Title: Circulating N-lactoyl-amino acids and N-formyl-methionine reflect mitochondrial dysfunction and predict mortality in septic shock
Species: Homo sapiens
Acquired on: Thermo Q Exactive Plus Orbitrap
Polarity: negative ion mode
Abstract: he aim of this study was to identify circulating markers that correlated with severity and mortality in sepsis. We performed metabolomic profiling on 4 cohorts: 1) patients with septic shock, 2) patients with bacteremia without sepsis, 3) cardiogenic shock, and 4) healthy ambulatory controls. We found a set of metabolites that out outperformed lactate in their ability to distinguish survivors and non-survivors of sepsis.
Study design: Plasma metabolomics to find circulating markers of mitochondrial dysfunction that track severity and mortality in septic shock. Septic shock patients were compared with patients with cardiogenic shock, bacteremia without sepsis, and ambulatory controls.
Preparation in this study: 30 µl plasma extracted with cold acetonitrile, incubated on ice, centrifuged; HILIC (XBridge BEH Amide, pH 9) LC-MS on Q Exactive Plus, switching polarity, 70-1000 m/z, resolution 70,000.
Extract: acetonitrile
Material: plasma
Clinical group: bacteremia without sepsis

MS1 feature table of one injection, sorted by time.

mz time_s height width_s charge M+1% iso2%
269.212 87 5.6e5 8 - - -
87.045 87 4.6e5 11 - - -
185.155 87 4.1e5 5 - - -
151.040 87 2.4e5 5 - - -
419.208 87 2.2e5 5 - - -
155.062 87 2.2e5 5 - - -
329.176 87 1.8e5 5 - - -
158.055 87 1.8e5 5 - - -
158.068 87 1.4e5 5 - - -
223.134 87 1.2e5 6 - - -
158.067 87 1.1e5 6 - - -
190.051 87 1.1e5 5 - - -
159.058 87 8.5e4 5 - - -
160.040 87 7.5e4 8 - - -
235.170 87 4.9e4 7 - - -
142.051 88 4.7e5 7 - - -
267.197 88 2.9e5 7 1 18 -
890.592 88 2.7e5 6 1 58 -
293.212 88 2.5e5 6 - - -
311.223 88 2.1e5 6 - - -
283.155 88 2.0e5 5 - - -
224.804 88 1.2e5 5 - - -
155.874 88 1.1e5 5 - - -
390.077 88 1.1e5 6 - - -
239.060 88 1.1e5 13 - - -
178.992 88 1.1e5 6 - - -
234.976 88 1.0e5 17 - - -
850.595 88 9.9e4 5 - - -
219.114 88 9.3e4 5 - - -
133.992 88 8.3e4 6 - - -
338.270 88 6.8e4 5 - - -
206.086 88 6.4e4 5 - - -
232.059 88 6.2e4 12 - - -
194.015 90 6.1e5 7 - - -
892.607 90 5.2e5 7 1 65 -
243.197 90 2.5e5 12 - - -
852.614 90 2.2e5 6 1 54 -
257.046 90 2.1e5 6 - - -
84.009 90 1.7e5 12 - - -
331.192 90 1.6e5 5 - - -
245.093 90 1.6e5 6 - - -
149.133 90 1.5e5 6 - - -
123.902 90 1.4e5 35 - - -
205.123 90 1.3e5 7 - - -
287.223 90 1.1e5 7 - - -
312.254 90 7.5e4 5 - - -
242.013 90 7.3e4 6 - - -
447.349 90 7.1e4 7 - - -
96.515 90 6.4e4 5 - - -
147.020 90 5.0e4 5 - - -
222.992 90 4.0e4 7 - - -
73.030 91 7.7e5 14 1 5 -
772.529 91 6.4e5 6 1 42 -
221.155 91 6.4e5 8 1 17 -
283.109 91 5.1e5 9 1 20 -
823.561 91 4.9e5 7 - - -
445.333 91 4.6e5 6 1 32 -
93.035 91 4.2e5 7 - - -
838.560 91 3.2e5 6 1 48 -
309.171 91 2.9e5 7 1 20 -
573.241 91 2.9e5 5 1 34 -
162.020 91 2.8e5 7 - - -
220.147 91 2.5e5 6 - - -
593.479 91 2.2e5 8 1 46 -
851.594 91 2.1e5 8 - - -
573.453 91 2.1e5 8 1 49 -
847.560 91 2.1e5 7 - - -
378.192 91 2.0e5 6 - - -
93.401 91 1.6e5 5 - - -
575.469 91 1.6e5 8 - - -
211.046 91 1.6e5 6 - - -
473.364 91 1.6e5 8 - - -
826.597 91 1.5e5 6 - - -
591.463 91 1.4e5 7 1 49 -
849.576 91 1.4e5 7 - - -
284.151 91 1.3e5 6 - - -
209.118 91 1.3e5 11 - - -
404.208 91 1.1e5 6 - - -
557.246 91 1.0e5 5 - - -
595.494 91 8.4e4 6 - - -
854.588 91 8.1e4 7 1 65 -
196.025 91 7.6e4 6 - - -
159.118 91 7.5e4 5 - - -
577.484 91 6.2e4 8 - - -
329.153 91 5.5e4 8 - - -
875.593 91 5.4e4 7 - - -
489.359 91 4.3e4 6 - - -
102.020 91 4.2e4 11 - - -
774.544 92 6.8e5 6 1 51 -
239.165 92 5.8e5 7 1 19 -
790.536 92 5.4e5 5 1 49 19
788.522 92 4.0e5 5 1 50 -
163.076 92 3.8e5 9 - - -
150.056 92 2.6e5 7 - - -
192.981 92 2.6e5 7 - - -
825.578 92 2.6e5 7 - - -
720.497 92 1.6e5 5 - - -
736.529 92 1.3e5 6 - - -
191.108 92 1.2e5 12 - - -
152.986 92 1.1e5 7 - - -
368.281 92 9.6e4 5 - - -
265.181 92 9.2e4 6 - - -
435.202 92 9.0e4 5 - - -
135.056 92 8.5e4 11 - - -
173.072 92 8.0e4 11 - - -
140.035 92 7.7e4 7 - - -
130.931 92 7.6e4 13 - - -
517.390 92 7.3e4 6 - - -
83.173 92 7.1e4 5 - - -
797.546 92 6.9e4 7 1 70 -
146.926 92 6.1e4 9 - - -
269.140 92 6.0e4 5 - - -
519.406 92 5.0e4 6 - - -
799.561 93 6.5e5 6 1 45 -
740.523 93 4.6e5 6 1 41 -
429.301 93 4.5e5 6 - - -
155.071 93 4.4e5 8 - - -
814.561 93 3.5e5 6 1 49 -
225.008 93 3.3e5 6 - - -
162.056 93 2.6e5 5 - - -
385.169 93 2.4e5 9 1 25 -
827.595 93 2.2e5 11 1 44 -
284.223 93 2.0e5 6 - - -
90.734 93 1.8e5 6 - - -
726.545 93 1.7e5 6 - - -
342.265 93 1.5e5 5 - - -
171.012 93 1.4e5 7 - - -
197.049 93 9.7e4 8 - - -
830.590 93 8.6e4 9 1 50 -
181.124 93 6.7e4 6 - - -
147.118 93 6.5e4 5 - - -
804.576 93 6.4e4 6 - - -
219.066 93 5.4e4 5 - - -
227.165 93 5.2e4 9 - - -
90.958 93 5.1e4 7 - - -
93.848 93 4.2e4 7 - - -
180.103 94 7.1e5 6 - - -
225.125 94 4.6e5 6 - - -
742.540 94 3.7e5 5 1 47 -
714.509 94 3.5e5 5 - - -
167.020 94 3.3e5 6 - - -
279.614 94 6.1e4 5 - - -
397.141 94 3.6e4 5 - - -
171.020 94 3.2e4 59 - - -
215.165 96 6.0e5 5 - - -
156.067 96 5.6e5 6 1 9 -
270.135 96 3.8e5 5 - - -
227.997 96 3.8e5 6 - - -
121.102 96 2.0e5 5 - - -
128.035 96 1.4e5 12 - - -
313.239 96 1.2e5 6 - - -
211.025 96 9.4e4 7 - - -
315.254 96 8.5e4 5 - - -
195.103 96 8.0e4 8 - - -
199.098 96 7.4e4 5 - - -
201.113 96 6.0e4 15 - - -
214.109 96 5.8e4 5 - - -
179.071 96 4.3e4 5 - - -
203.997 96 3.1e4 7 - - -
94.030 96 2.9e4 36 - - -
221.082 97 7.9e5 5 - - -
98.025 97 7.4e5 7 - - -
761.581 97 6.8e5 6 1 43 -
183.103 97 6.5e5 5 - - -
857.519 97 5.3e5 4 1 55 -
151.040 97 5.2e5 5 - - -
759.566 97 5.0e5 5 1 49 -
84.951 97 5.0e5 6 - - -
861.550 97 4.6e5 4 1 46 -
101.025 97 4.5e5 8 - - -
883.534 97 3.7e5 4 - - -
163.040 97 3.6e5 5 - - -
833.519 97 3.4e5 4 - - -
211.134 97 2.7e5 5 - - -
859.533 97 2.7e5 4 - - -
173.118 97 2.7e5 5 - - -
201.150 97 2.5e5 6 - - -
253.145 97 2.5e5 4 - - -
202.051 97 2.5e5 5 - - -
155.108 97 2.1e5 6 - - -
733.551 97 1.8e5 5 1 36 -
787.597 97 1.7e5 6 1 50 -
199.134 97 1.6e5 5 - - -
181.087 97 1.5e5 7 - - -
211.109 97 1.5e5 4 - - -
461.368 97 1.3e5 4 - - -
136.892 97 1.2e5 4 - - -
224.971 97 1.1e5 7 - - -
265.075 97 1.1e5 13 - - -
169.087 97 9.6e4 8 - - -
127.051 97 7.5e4 12 - - -
229.181 97 6.5e4 11 - - -
299.150 97 6.1e4 6 - - -
177.092 97 5.7e4 5 - - -
134.865 97 5.5e4 11 - - -
205.051 97 5.2e4 6 - - -
134.061 97 4.1e4 9 - - -
123.045 97 3.7e4 8 - - -
153.092 97 3.6e4 8 - - -
97.030 97 3.1e4 29 - - -
134.895 98 4.4e5 5 - - -
138.056 98 3.5e5 12 - - -
314.097 98 1.8e5 5 - - -
439.374 98 1.5e5 5 - - -
207.066 98 1.5e5 5 - - -
85.030 98 1.4e5 19 - - -
744.567 98 1.1e5 6 1 38 -
208.976 98 1.1e5 5 - - -
869.675 98 8.4e4 19 1 47 -
189.056 98 6.6e4 5 - - -
108.045 98 6.3e4 12 - - -
99.008 98 5.4e4 14 - - -
159.103 99 2.9e5 5 - - -
538.352 99 2.2e5 6 1 36 -
211.059 99 1.3e5 7 - - -
157.050 99 1.1e5 26 - - -
464.315 99 1.1e5 6 - - -
125.036 99 9.3e4 12 - - -
608.394 99 8.9e4 7 - - -
197.082 99 7.9e4 9 - - -
630.378 99 6.9e4 4 - - -
127.015 99 4.2e4 15 - - -
626.346 100 8.2e5 6 1 35 -
247.082 100 5.4e5 6 1 14 -
628.361 100 1.5e5 7 1 36 -
113.036 100 1.1e5 20 - - -
629.322 100 8.5e4 5 - - -
652.420 100 7.3e4 5 - - -
819.552 100 7.2e4 13 - - -
129.859 100 5.0e4 7 - - -
282.992 100 4.8e4 16 - - -
128.259 100 4.5e4 7 - - -
168.067 100 4.5e4 8 - - -
178.051 100 4.0e4 14 - - -
128.072 100 3.3e4 17 - - -
585.353 101 7.0e5 5 1 32 11
209.082 101 6.1e5 5 1 12 -
605.321 101 3.6e5 6 1 37 -
508.340 101 1.9e5 5 1 29 -
343.122 101 1.8e5 5 - - -
609.331 101 1.5e5 6 - - -
584.358 101 1.3e5 6 - - -
528.309 101 1.1e5 7 - - -
391.080 101 1.1e5 5 - - -
606.378 101 8.6e4 8 - - -
462.299 101 8.0e4 4 - - -
346.087 101 6.2e4 7 - - -
604.326 101 5.1e4 5 - - -
583.337 103 7.0e5 5 1 29 98
568.362 103 5.9e5 5 1 29 -
254.623 103 5.2e5 5 - - -
92.035 103 2.7e5 19 - - -
506.324 103 2.5e5 5 - - -
600.331 103 2.1e5 5 - - -
436.283 103 2.0e5 4 - - -
566.346 103 1.5e5 6 1 31 -
551.348 103 9.9e4 5 - - -
650.404 103 5.9e4 5 - - -
78.959 103 5.5e4 5 - - -
160.025 103 4.9e4 9 - - -
129.072 103 4.5e4 11 - - -
159.887 103 3.3e4 7 - - -
135.020 103 2.9e4 29 - - -
73.030 104 5.6e5 5 - - -
556.326 104 4.3e5 6 - - -
504.309 104 2.1e5 6 - - -
624.388 104 1.9e5 6 1 26 -
526.295 104 1.8e5 6 1 42 -
576.331 104 1.6e5 6 1 32 -
564.331 104 1.0e5 5 - - -
648.388 104 6.6e4 6 - - -
409.236 104 6.1e4 5 - - -
530.301 104 5.7e4 5 - - -
295.807 104 5.1e4 26 - - -
122.025 104 4.8e4 72 - - -
636.350 104 3.5e4 6 - - -
110.958 104 3.4e4 8 - - -
255.631 105 7.7e5 6 2 30 -
540.331 105 3.4e5 7 1 29 -
535.315 105 1.8e5 7 - - -
502.295 105 1.2e5 5 1 47 -
124.984 105 4.5e4 9 - - -
77.015 105 2.9e4 20 - - -
555.306 106 1.7e5 7 - - -
540.366 106 1.1e5 7 1 29 -
512.269 106 5.4e4 7 - - -
377.092 106 3.8e4 11 - - -
243.899 107 6.6e5 6 - - -
245.895 107 2.6e5 6 - - -
161.914 107 1.9e5 13 - - -
498.263 107 6.4e4 6 - - -
821.567 107 5.9e4 12 - - -
847.581 107 5.4e4 10 1 50 -
143.991 107 5.2e4 19 - - -
466.294 107 4.4e4 5 - - -
247.892 107 4.0e4 5 - - -
871.582 107 3.2e4 13 - - -
452.279 109 7.7e5 6 1 22 5
141.092 109 4.1e5 17 - - -
759.566 109 1.8e5 7 1 41 -
162.940 109 1.1e5 10 - - -
389.145 109 8.4e4 7 - - -
764.557 109 8.2e4 6 - - -
191.056 109 8.1e4 12 - - -
263.023 109 6.3e4 10 - - -
843.659 109 3.9e4 16 - - -
871.690 109 3.5e4 44 - - -
789.612 109 3.1e4 17 - - -
148.970 109 2.9e4 8 - - -
129.031 110 6.6e5 8 1 4 -
885.550 110 3.2e5 6 1 52 22
95.025 110 1.9e5 107 - - -
526.315 110 1.6e5 7 - - -
460.000 110 1.0e5 7 - - -
733.550 110 7.0e4 6 - - -
202.087 110 6.4e4 16 - - -
474.263 110 5.3e4 7 - - -
214.033 110 5.1e4 7 - - -
744.566 110 4.8e4 10 - - -
498.290 110 3.8e4 11 - - -
461.368 110 3.8e4 5 - - -
461.997 110 3.3e4 5 - - -
200.093 110 3.0e4 13 - - -
152.011 110 3.0e4 12 - - -
117.030 111 5.0e5 12 - - -
390.077 111 4.8e5 15 1 23 -
153.019 111 9.2e4 22 - - -
458.003 111 8.7e4 7 - - -
243.992 111 6.1e4 13 - - -
154.051 111 5.4e4 12 - - -
240.036 111 5.2e4 10 - - -
425.124 111 3.6e4 17 - - -
862.553 111 3.3e4 5 - - -
219.008 111 3.3e4 8 - - -
182.118 111 3.1e4 13 - - -
394.056 112 5.5e5 10 1 13 -
399.033 112 1.8e5 7 - - -
171.103 112 1.8e5 35 1 11 -
134.007 112 1.1e5 16 - - -
331.061 112 1.0e5 13 - - -
268.997 112 8.7e4 13 - - -
450.263 112 7.7e4 8 - - -
274.079 112 6.8e4 11 - - -
133.051 112 5.1e4 12 - - -
80.965 112 4.8e4 13 - - -
172.088 112 4.7e4 13 - - -
439.374 112 4.3e4 7 - - -
833.519 112 3.9e4 9 - - -
249.113 112 3.6e4 17 - - -
171.986 112 3.5e4 5 - - -
203.129 112 3.1e4 16 - - -
140.035 112 2.9e4 12 - - -
133.992 113 6.0e5 12 1 4 4
134.895 113 4.6e5 13 - - -
164.035 113 2.4e5 13 - - -
136.892 113 1.4e5 13 - - -
213.044 113 8.2e4 11 - - -
152.072 113 6.1e4 15 - - -
156.024 113 6.0e4 11 - - -
135.895 113 5.8e4 9 - - -
398.124 113 5.5e4 12 - - -
170.082 113 4.8e4 12 - - -
243.056 115 1.5e5 13 - - -
101.981 115 6.9e4 10 - - -
162.020 115 6.1e4 12 - - -
216.078 115 5.7e4 15 - - -
211.030 115 5.6e4 13 - - -
108.020 115 5.4e4 13 - - -
230.103 115 3.8e4 10 - - -
244.932 115 2.9e4 49 - - -
149.061 116 3.5e5 17 1 11 -
211.084 116 3.2e5 12 1 12 -
336.038 116 1.9e5 13 - - -
132.868 116 1.1e5 12 - - -
343.122 116 7.2e4 21 - - -
183.066 116 6.5e4 18 - - -
367.037 116 6.3e4 10 - - -
538.352 116 5.4e4 25 - - -
83.036 116 5.0e4 10 - - -
213.017 116 4.1e4 7 - - -
197.118 116 3.4e4 22 - - -
113.097 116 3.3e4 18 - - -
205.044 116 3.2e4 16 - - -
222.992 117 3.8e5 12 1 7 -
188.072 117 3.4e5 18 1 12 -
116.080 117 1.1e5 16 - - -
197.043 117 1.1e5 13 - - -
168.981 117 8.6e4 12 - - -
151.076 117 6.2e4 15 - - -
191.035 117 4.1e4 7 - - -
158.082 117 3.8e4 11 - - -
176.984 117 3.5e4 8 - - -
175.025 117 3.4e4 9 - - -
165.019 117 3.3e4 13 - - -
212.038 117 3.0e4 10 - - -
189.040 117 3.0e4 10 - - -
172.958 118 1.4e5 12 - - -
186.077 118 8.5e4 13 - - -
271.094 118 5.8e4 8 - - -
160.040 118 5.1e4 13 - - -
